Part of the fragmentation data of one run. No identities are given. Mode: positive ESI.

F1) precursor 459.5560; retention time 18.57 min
* 120.9735;8
* 122.1040;4
* 122.9875;100
* 123.9341;1
* 300.6958;1
* 321.6676;1
* 427.4607;5
* 441.2515;2
* 442.2921;2

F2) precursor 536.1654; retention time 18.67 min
* 147.0661;19
* 149.0453;37
* 167.0558;3
* 207.0330;2
* 221.0851;13
* 223.0642;9
* 225.0437;3
* 239.0955;3
* 281.0518;100
* 297.0833;1
* 299.0625;48
* 326.9668;14
* 341.0188;17
* 344.9775;12
* 355.0710;3
* 359.0294;7
* 415.0378;46
* 503.1091;3

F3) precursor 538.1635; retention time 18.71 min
* 147.0659;33
* 149.0452;67
* 149.0625;9
* 150.0442;8
* 151.0417;18
* 221.0847;16
* 223.0660;11
* 281.0515;92
* 282.0520;41
* 282.2796;8
* 283.0489;100
* 299.0621;44
* 299.3065;13
* 300.0624;22
* 301.0594;52
* 310.3113;7
* 326.9657;9
* 327.3377;11
* 327.9676;6
* 328.9634;21
* 341.0186;8
* 343.0161;21
* 344.9762;7
* 346.9746;17
* 361.0271;9
* 415.0373;9
* 416.0381;12
* 417.0358;70

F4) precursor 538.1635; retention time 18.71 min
* 281.0490;9
* 282.1026;6
* 283.0002;11
* 299.1822;3
* 301.0458;1
* 310.3290;1
* 327.3532;2
* 504.1716;2
* 505.0859;37
* 519.6528;1
* 521.0446;100
* 521.7072;3

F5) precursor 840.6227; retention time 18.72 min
* 389.6660;1
* 478.3846;11
* 480.8250;2
* 526.3401;35
* 527.0471;2
* 562.2982;2
* 584.3078;4
* 655.6299;9
* 657.5329;3
* 672.4734;2
* 696.5469;2
* 755.5798;100
* 758.7325;3
* 780.6307;24
* 781.5439;15
* 782.5885;62
* 783.2001;5
* 784.5397;3
* 793.7891;2
* 794.8668;2
* 804.7033;12
* 805.7295;6
* 806.6328;6
* 808.4913;1
* 820.7112;2
* 821.8296;2
* 822.6371;4
* 823.6464;3

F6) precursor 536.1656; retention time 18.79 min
* 147.0660;20
* 149.0452;37
* 167.0558;3
* 207.0328;1
* 221.0849;13
* 223.0640;9
* 225.0433;2
* 239.0953;3
* 281.0517;100
* 297.0819;1
* 299.0624;46
* 326.9666;13
* 341.0186;16
* 344.9773;11
* 355.0709;2
* 359.0292;7
* 415.0376;44
* 503.1092;3

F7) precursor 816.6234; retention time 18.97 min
* 341.2156;3
* 353.2426;2
* 476.3161;2
* 478.3993;22
* 491.2537;2
* 502.3397;76
* 504.5137;3
* 540.4523;2
* 552.1712;3
* 560.3305;7
* 632.3211;2
* 633.5078;8
* 636.6560;6
* 675.4493;3
* 688.6082;7
* 755.6618;2
* 756.6282;7
* 757.6686;20
* 758.6413;100
* 773.9464;2
* 780.6635;22
* 781.7073;22
* 782.6730;6
* 783.7793;2
* 787.3690;3
* 797.8202;11
* 798.7812;18
* 799.5904;26

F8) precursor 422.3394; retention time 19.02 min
* 89.0665;1
* 121.0314;100
* 123.1176;1
* 249.2339;3
* 265.2899;2
* 267.2623;36
* 285.2625;22
* 364.2212;1
* 404.2763;4
* 405.3346;4

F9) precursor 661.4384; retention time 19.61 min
* 437.1891;2
* 493.2517;23
* 549.3142;84
* 605.3768;100
* 661.4400;50

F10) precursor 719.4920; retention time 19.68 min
* 184.0381;100
* 184.9855;9
* 186.0946;1
* 659.0206;1
* 661.0825;2
* 700.8563;1
* 701.5586;3
* 702.4685;2
* 719.4993;24

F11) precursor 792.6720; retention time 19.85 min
* 125.0002;3
* 184.0738;90
* 252.2693;11
* 264.2691;100
* 266.2847;1
* 282.2798;11
* 600.6081;1
* 612.6098;3
* 614.6245;4
* 630.6198;3

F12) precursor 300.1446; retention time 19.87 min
* 97.1203;3
* 121.0586;9
* 129.0893;10
* 159.0926;5
* 169.9938;5
* 200.0824;8
* 202.0534;4
* 209.1733;3
* 210.1126;9
* 211.1179;3
* 215.1939;3
* 223.1138;4
* 236.2173;6
* 238.0227;11
* 239.2721;6
* 240.0256;27
* 240.9885;13
* 244.3015;15
* 245.2218;5
* 254.3101;6
* 257.0130;11
* 259.0497;10
* 264.0514;5
* 265.2103;16
* 272.1814;10
* 282.2161;57
* 283.1958;100
* 284.1359;7

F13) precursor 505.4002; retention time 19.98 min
* 213.1653;7
* 275.1256;10
* 353.2554;9
* 361.2184;7
* 389.3132;8
* 390.1315;11
* 401.0841;8
* 411.3635;7
* 415.0698;8
* 420.1093;11
* 420.9574;23
* 423.2025;10
* 425.0882;7
* 429.1910;10
* 445.1765;49
* 446.2321;9
* 447.0866;42
* 449.3167;11
* 469.1316;20
* 471.1993;8
* 473.4124;7
* 483.4600;9
* 486.8550;11
* 487.4952;100
* 488.3426;41
* 489.1479;11
* 496.7013;86
* 497.3979;15

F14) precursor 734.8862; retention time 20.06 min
* 184.0757;48
* 676.1021;13
* 676.8444;100

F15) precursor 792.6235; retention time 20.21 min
* 104.1071;10
* 124.9994;1
* 184.0738;31
* 250.2537;10
* 262.2535;100
* 264.2699;3
* 280.2639;10
* 368.3883;2
* 478.3303;5
* 612.6094;2
* 614.6245;3
* 630.6226;2
* 774.5748;2

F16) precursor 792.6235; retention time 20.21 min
* 183.9917;5
* 262.2401;41
* 478.3340;8
* 479.3907;1
* 600.6595;3
* 612.6179;100
* 613.2733;1
* 614.6499;11
* 630.6162;33
* 733.5695;4
* 734.6196;13
* 756.6422;1
* 774.6180;26

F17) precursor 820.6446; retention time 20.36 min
* 184.0233;50
* 198.1814;2
* 478.4261;1
* 502.2796;2
* 504.2730;7
* 637.6037;1
* 651.5554;4
* 749.4704;1
* 761.4298;10
* 762.5373;45
* 763.2873;2
* 771.5154;1
* 776.6620;2
* 782.5950;100
* 783.5670;33
* 784.7241;1
* 799.6122;1
* 802.0787;2
* 802.6885;3
* 803.5433;3
* 811.3133;1

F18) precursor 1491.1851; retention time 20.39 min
* 713.5935;2
* 731.6470;53
* 732.6411;17
* 745.6206;3
* 760.6436;70
* 761.6199;26
* 774.6555;8
* 775.7053;3
* 863.7633;2
* 884.6487;1
* 914.8163;2
* 943.6803;100
* 944.6741;37

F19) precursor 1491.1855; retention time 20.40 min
* 713.6096;2
* 730.9869;3
* 731.6223;48
* 745.6296;3
* 760.5797;68
* 774.6274;8
* 863.7104;2
* 884.5863;1
* 914.8197;2
* 943.6234;100
* 944.4177;2
* 1432.0031;1

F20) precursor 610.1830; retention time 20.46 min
* 147.0661;6
* 149.0454;12
* 167.0558;1
* 207.0331;1
* 221.0851;32
* 225.0434;2
* 239.0957;7
* 266.9999;14
* 281.0519;22
* 285.0103;18
* 299.0627;10
* 326.9666;4
* 339.0401;1
* 341.0192;1
* 344.9778;3
* 355.0710;100
* 400.9860;16
* 415.0378;10
* 418.9966;3
* 489.0565;3

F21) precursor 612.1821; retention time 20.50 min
* 147.0659;10
* 149.0452;18
* 151.0416;4
* 221.0848;40
* 222.0853;11
* 223.0814;17
* 239.0951;8
* 266.9995;14
* 267.9997;6
* 268.9970;11
* 281.0515;19
* 282.0520;9
* 283.0486;17
* 285.0101;16
* 286.0100;6
* 287.0075;12
* 299.0625;9
* 300.0625;4
* 301.0598;8
* 355.0708;64
* 356.0714;39
* 357.0683;100
* 400.9843;6
* 401.9861;6
* 402.9835;20
* 415.0374;4
* 417.0359;13
* 491.0558;4

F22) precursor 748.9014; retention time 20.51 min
* 125.0004;2
* 134.1337;2
* 146.9820;13
* 162.1430;9
* 184.0737;100
* 185.0769;4
* 255.2318;1
* 298.3048;16
* 299.3077;1
* 344.3322;1
* 372.3424;2
* 390.3745;30
* 391.3799;3
* 480.6502;55
* 481.6566;2
* 603.5338;6
* 625.5176;6
* 644.8071;11
* 672.8412;4
* 690.8483;22
* 691.8505;1

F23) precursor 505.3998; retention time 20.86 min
* 166.1851;6
* 319.3328;6
* 343.4177;12
* 361.1395;6
* 364.3406;5
* 373.1461;5
* 381.1336;5
* 391.4328;7
* 407.3393;9
* 408.2356;6
* 413.3463;8
* 417.2039;8
* 420.5156;9
* 432.9289;11
* 445.2692;17
* 446.1214;15
* 447.2177;100
* 448.1988;9
* 449.3214;11
* 461.4078;7
* 468.8628;6
* 470.2476;7
* 473.3978;6
* 486.7423;6
* 487.3896;49
* 488.3319;42
* 496.8286;66
* 499.3907;12

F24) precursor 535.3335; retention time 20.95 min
* 235.0414;9
* 273.0557;13
* 291.0879;19
* 329.1416;92
* 385.2832;18
* 423.2819;6
* 441.2805;100
* 479.2795;69

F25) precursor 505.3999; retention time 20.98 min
* 235.0876;5
* 249.2916;5
* 267.0361;6
* 295.1797;8
* 374.9841;4
* 385.2735;12
* 388.0248;6
* 392.1522;8
* 405.4780;4
* 417.4465;4
* 420.3880;6
* 429.3279;15
* 431.6598;4
* 445.2325;19
* 446.2633;24
* 447.2742;40
* 448.3581;7
* 449.3821;9
* 450.3213;5
* 461.2902;9
* 463.4178;10
* 469.3427;6
* 473.2704;6
* 487.4283;48
* 488.3042;36
* 488.9187;8
* 496.8221;100
* 497.5410;17

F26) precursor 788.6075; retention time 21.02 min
* 184.0029;100
* 185.0073;29
* 186.0320;9
* 525.4261;2
* 664.5049;2
* 703.0755;1
* 703.8350;1
* 712.6449;2
* 728.2735;2
* 729.6038;4
* 730.5425;4
* 731.2783;2
* 758.7965;1
* 770.4940;5
* 771.4930;6

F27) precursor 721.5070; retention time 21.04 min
* 184.0632;44
* 186.1858;17
* 432.4510;20
* 479.2841;15
* 515.1035;14
* 561.4170;19
* 575.4567;27
* 591.3269;13
* 595.1175;13
* 596.6418;35
* 597.5130;22
* 601.4789;19
* 622.9813;21
* 633.4628;21
* 635.9181;34
* 636.8871;21
* 653.3741;15
* 661.5005;33
* 663.3295;100
* 677.4951;34
* 683.7609;25
* 685.6520;14
* 687.2516;12
* 695.8869;20
* 702.3824;21
* 703.7682;84
* 704.4890;17
* 710.4655;16

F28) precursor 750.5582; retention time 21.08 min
* 124.9997;3
* 146.9834;1
* 184.0736;100
* 185.0771;21
* 186.0779;7

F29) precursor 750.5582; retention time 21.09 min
* 184.0335;100
* 185.0917;20
* 186.1017;7
* 283.1890;1
* 402.4880;2
* 418.9260;2
* 449.4395;7
* 483.5516;4
* 484.6734;1
* 511.5493;2
* 544.5718;3
* 565.2783;1
* 625.6017;7
* 626.5729;9
* 663.5449;13
* 664.8135;3
* 665.7560;2
* 687.8176;5
* 690.5576;3
* 691.5613;4
* 692.6213;4
* 707.0087;1
* 714.0262;1
* 720.0982;2
* 722.0590;1
* 731.9326;2
* 732.7206;4
* 733.4976;1

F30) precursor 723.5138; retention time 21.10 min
* 185.1404;2
* 186.0770;1
* 291.1876;2
* 347.2686;1
* 467.4401;1
* 485.3793;2
* 525.1959;1
* 550.8870;2
* 579.4594;1
* 591.3622;1
* 593.4266;1
* 598.3691;3
* 599.5498;24
* 607.1164;2
* 608.3379;2
* 609.4502;2
* 625.4891;3
* 638.0570;3
* 638.8253;2
* 663.4545;54
* 664.4427;100
* 665.2957;3
* 667.3768;2
* 687.3892;2
* 691.8090;2
* 704.5868;6
* 705.4127;23
* 706.4260;28

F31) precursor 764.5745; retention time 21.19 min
* 102.1278;100
* 112.8982;1
* 184.0737;45
* 185.0776;7
* 186.0767;2
* 262.2531;2
* 264.2675;2
* 304.0089;1
* 312.7260;1
* 366.2093;1
* 383.8647;1
* 393.1577;1
* 398.2281;1
* 430.8475;1
* 466.0065;1
* 496.2452;1
* 500.3943;2
* 669.1358;1
* 745.4470;2
* 746.4163;5

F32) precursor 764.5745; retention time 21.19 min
* 184.0751;100
* 185.0823;25
* 186.1000;11
* 236.2780;13
* 265.1687;10
* 493.4095;11
* 500.3964;21
* 582.6874;17
* 583.6097;89
* 584.6509;39
* 601.6559;54
* 602.6317;11
* 662.8865;19
* 663.7130;16
* 674.2225;12
* 679.4608;29
* 700.9634;15
* 704.1857;23
* 706.2896;14
* 728.7377;34
* 729.6707;10
* 734.9724;13
* 735.7525;12
* 736.8549;16
* 745.6322;35
* 746.5930;98
* 747.5908;86
* 748.5012;35

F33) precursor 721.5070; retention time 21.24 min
* 181.0130;2
* 184.0111;100
* 185.0061;8
* 186.1659;10
* 199.0737;3
* 268.9874;7
* 283.2612;3
* 310.9844;4
* 312.2751;3
* 337.1539;2
* 455.4355;6
* 465.2199;2
* 479.3665;5
* 483.4987;6
* 511.0587;4
* 537.8898;6
* 575.5282;3
* 589.3771;3
* 591.4240;6
* 606.1697;5
* 636.9030;1
* 643.6076;2
* 661.5394;2
* 679.3673;4
* 683.2028;4
* 685.6068;1
* 703.4464;8
* 704.5908;9

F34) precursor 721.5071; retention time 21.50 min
* 184.0533;100
* 185.0293;5
* 482.4047;2
* 591.4185;1
* 636.1853;2
* 661.4236;4
* 663.1375;2
* 675.4941;1
* 689.9015;2
* 702.9087;2
* 703.7991;5
* 704.5499;2
* 721.5112;43

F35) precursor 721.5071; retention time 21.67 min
* 118.0817;5
* 120.0808;7
* 121.0884;5
* 150.0592;5
* 172.1021;5
* 184.0738;100
* 185.0781;11
* 214.1304;4
* 295.0070;5
* 311.9090;5
* 346.9242;5
* 350.0607;5
* 364.2172;4
* 505.8408;5
* 638.7913;5

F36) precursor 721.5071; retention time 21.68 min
* 184.0956;10
* 358.2259;2
* 449.3532;1
* 469.3876;2
* 479.3393;1
* 535.3455;1
* 560.9604;2
* 574.5871;1
* 591.4937;1
* 597.4833;3
* 603.3551;1
* 623.3698;2
* 631.1508;1
* 636.2770;4
* 639.4586;1
* 661.3105;9
* 662.4149;1
* 663.4114;11
* 664.5085;2
* 683.2617;3
* 684.8973;2
* 685.5938;4
* 687.2257;1
* 689.5571;1
* 702.8385;2
* 703.5110;6
* 704.4244;3
* 721.5054;100

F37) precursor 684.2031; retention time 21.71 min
* 147.0660;10
* 149.0452;20
* 167.0556;2
* 207.0328;12
* 209.0120;2
* 221.0849;40
* 223.0641;5
* 225.0434;19
* 239.0955;9
* 266.9996;10
* 281.0516;18
* 285.0102;13
* 295.1040;3
* 299.0624;8
* 324.9865;2
* 326.9662;1
* 341.0185;100
* 355.0708;56
* 359.0292;51
* 400.9854;15
* 415.0383;3
* 418.9947;3
* 429.0894;33
* 475.0040;6
* 489.0572;2

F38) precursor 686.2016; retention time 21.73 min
* 147.0661;20
* 149.0452;36
* 207.0326;16
* 221.0847;62
* 222.0850;16
* 223.0808;22
* 225.0436;28
* 227.0396;10
* 239.0955;14
* 266.9995;14
* 281.0517;21
* 283.0493;13
* 285.0101;14
* 341.0184;96
* 342.0187;54
* 343.0162;100
* 355.0709;51
* 356.0711;29
* 357.0685;58
* 359.0294;45
* 360.0294;26
* 361.0269;47
* 400.9860;10
* 402.9832;18
* 429.0891;21
* 430.0901;16
* 431.0882;40
* 477.0050;11

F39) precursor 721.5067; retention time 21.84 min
* 133.0917;7
* 161.8703;8
* 184.0735;100
* 210.7515;10
* 216.2413;8
* 261.2299;8
* 288.0739;8
* 322.7641;8
* 335.1243;8
* 373.1357;8
* 505.3492;13
* 617.0765;8

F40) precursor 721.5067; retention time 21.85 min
* 184.1004;22
* 185.1237;10
* 235.2436;10
* 271.1899;12
* 289.1157;11
* 313.1995;10
* 325.0710;14
* 337.1987;13
* 469.3943;16
* 508.5984;11
* 575.4525;13
* 597.5283;11
* 606.5312;10
* 623.5079;14
* 636.5664;25
* 645.6270;11
* 653.2510;11
* 659.5948;12
* 661.5338;64
* 663.2855;56
* 665.4790;11
* 679.4525;11
* 685.5883;49
* 689.6511;18
* 692.3873;17
* 702.7440;29
* 703.4816;100
* 704.4491;86

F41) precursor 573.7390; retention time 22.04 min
* 236.2377;2
* 254.2484;100
* 255.2504;4
* 273.2652;29
* 274.2689;1
* 345.4244;1

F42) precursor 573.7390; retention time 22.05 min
* 254.3040;100
* 255.2842;4
* 273.2787;18
* 344.8342;17
* 346.2417;6

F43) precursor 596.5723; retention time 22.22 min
* 311.2907;18
* 312.2700;10
* 355.3876;8
* 383.4633;9
* 384.3096;10
* 386.0347;6
* 411.3336;8
* 413.1067;8
* 418.8997;8
* 466.0192;10
* 467.2561;57
* 468.1068;8
* 484.4507;6
* 495.3211;6
* 509.2480;5
* 511.3036;9
* 522.4721;20
* 523.3798;65
* 536.3431;23
* 537.3281;20
* 538.5978;55
* 560.6779;10
* 561.5035;6
* 577.6851;22
* 578.5295;29
* 579.4432;100
* 586.9581;13
* 587.9686;22

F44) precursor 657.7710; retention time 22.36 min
* 104.0707;4
* 105.0770;2
* 128.0821;7
* 129.0884;6
* 147.0991;45
* 229.2389;1
* 357.2979;100
* 358.3007;5

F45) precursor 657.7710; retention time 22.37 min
* 338.3082;3
* 357.3321;100
* 358.3027;6
* 446.8991;19
* 448.3103;5

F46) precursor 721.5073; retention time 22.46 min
* 421.5027;2
* 439.3148;2
* 454.3279;2
* 465.4808;2
* 482.3839;2
* 483.4190;2
* 493.2847;1
* 603.5581;2
* 620.9366;3
* 623.7494;2
* 636.2961;5
* 637.0781;3
* 658.5392;2
* 659.7148;2
* 660.7239;2
* 661.5645;10
* 662.4239;2
* 663.5179;5
* 664.2799;1
* 665.4484;3
* 683.3417;2
* 685.5949;7
* 687.3564;2
* 689.5027;3
* 702.9036;5
* 703.6439;11
* 704.6114;8
* 721.5004;100

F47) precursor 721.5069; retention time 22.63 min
* 171.1068;15
* 183.9848;18
* 194.0956;25
* 208.1329;50
* 404.2755;17
* 436.5212;49
* 437.4605;39
* 451.4174;14
* 454.5476;17
* 461.3642;20
* 521.2025;14
* 591.3143;15
* 595.3137;19
* 596.5805;20
* 636.3027;20
* 661.3844;99
* 662.5602;16
* 663.5397;36
* 665.4799;21
* 685.5220;60
* 688.6172;18
* 689.7202;16
* 691.5229;23
* 702.8620;52
* 703.5961;100
* 704.4470;65
* 709.2867;15
* 713.0399;15

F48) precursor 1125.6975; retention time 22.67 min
* 376.1158;2
* 443.1711;2
* 475.2558;2
* 544.1886;2
* 696.5840;2
* 771.4528;4
* 772.5835;5
* 809.6756;2
* 841.4973;10
* 843.5123;5
* 869.7083;2
* 899.4485;27
* 955.4946;86
* 956.1102;4
* 963.5816;2
* 1009.2172;2
* 1011.5461;100
* 1012.2746;3
* 1013.0195;2
* 1040.6823;8
* 1062.7125;3
* 1065.8325;2
* 1067.6447;39
* 1068.2977;5
* 1107.0828;3
* 1107.9794;5
* 1108.8522;2
* 1110.2216;3

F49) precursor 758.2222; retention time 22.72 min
* 147.0660;24
* 149.0452;45
* 167.0558;4
* 184.0741;1
* 207.0329;12
* 209.0118;1
* 221.0849;46
* 223.0639;3
* 225.0435;21
* 239.0954;10
* 266.9999;7
* 281.0517;100
* 285.0101;9
* 295.1037;3
* 299.0624;48
* 324.9872;2
* 326.9665;12
* 341.0186;73
* 344.9774;10
* 355.0709;40
* 359.0293;35
* 400.9856;5
* 415.0377;51
* 429.0894;15
* 460.9520;2
* 475.0049;6
* 503.1093;4
* 578.5905;1

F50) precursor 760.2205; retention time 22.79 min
* 147.0659;35
* 149.0452;59
* 184.0736;100
* 207.0330;14
* 221.0847;48
* 222.0856;14
* 223.0810;11
* 225.0435;22
* 239.0945;10
* 281.0515;89
* 282.0519;37
* 283.0490;35
* 299.0622;43
* 300.0625;16
* 301.0595;19
* 341.0183;55
* 342.0185;30
* 343.0162;38
* 355.0707;31
* 356.0702;18
* 357.0677;21
* 359.0288;26
* 360.0297;16
* 361.0271;20
* 415.0373;31
* 416.0378;21
* 417.0355;28
* 429.0890;9

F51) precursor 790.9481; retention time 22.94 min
* 97.9361;2
* 104.0499;2
* 125.0008;2
* 148.1274;8
* 153.8914;2
* 184.0738;100
* 185.0781;4
* 186.0768;3
* 213.8805;2
* 250.2526;2
* 260.2379;10
* 262.2533;15
* 264.2687;5
* 283.1878;2
* 322.1490;2
* 351.8870;2
* 354.3683;11
* 355.0627;2
* 427.9718;2
* 432.4214;41
* 433.4286;3
* 460.8283;2
* 647.9805;2
* 700.8728;6
* 732.8967;19

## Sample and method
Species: Homo sapiens
Acquired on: LTQ Velos ETD
Preparation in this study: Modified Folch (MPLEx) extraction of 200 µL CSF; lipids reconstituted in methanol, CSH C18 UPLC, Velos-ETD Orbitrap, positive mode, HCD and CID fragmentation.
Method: lipidomics LC-MS/MS positive mode
Clinical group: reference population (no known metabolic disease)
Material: cerebrospinal fluid
Data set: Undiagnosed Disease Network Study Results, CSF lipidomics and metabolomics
